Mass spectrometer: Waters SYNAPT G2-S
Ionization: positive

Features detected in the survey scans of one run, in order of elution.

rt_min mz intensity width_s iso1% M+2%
8.63 129.018 5.8e2 6 - -
8.65 159.076 2.2e3 6 - -
8.65 227.065 1.5e3 5 - -
8.65 279.133 1.4e3 7 - -
8.65 187.144 8.9e2 13 - -
8.65 226.154 8.1e2 11 - -
8.65 546.218 7.8e2 6 - -
8.65 355.186 5.8e2 5 - -
8.65 256.117 5.6e2 32 - -
8.65 533.216 5.4e2 6 - -
8.65 417.185 5.0e2 24 - -
8.65 187.071 4.9e2 10 - -
8.67 212.055 2.5e3 6 - -
8.67 268.135 1.3e3 22 - -
8.67 625.292 7.7e2 16 55 -
8.67 339.154 5.7e2 5 - -
8.67 246.181 5.2e2 11 - -
8.67 239.140 5.2e2 18 - -
8.67 210.076 4.6e2 19 - -
8.67 336.164 4.6e2 11 - -
8.68 130.050 1.0e3 6 - -
8.68 246.097 7.9e2 10 - -
8.68 294.117 5.1e2 15 - -
8.68 320.034 4.5e2 12 - -
8.70 226.071 2.3e3 5 - -
8.70 215.139 1.1e3 5 - -
8.70 292.102 9.8e2 19 - -
8.70 365.104 7.3e2 16 - -
8.70 515.536 7.0e2 47 - -
8.70 483.242 6.1e2 14 - -
8.70 243.133 5.4e2 14 - -
8.72 279.155 1.6e3 20 - -
8.72 243.097 1.3e3 29 - -
8.72 344.147 7.6e2 6 - -
8.72 242.102 6.7e2 16 - -
8.72 342.165 5.9e2 25 - -
8.72 293.170 4.7e2 21 - -
8.74 368.181 7.6e2 7 - -
8.74 396.210 6.8e2 5 - -
8.74 255.099 5.7e2 8 - -
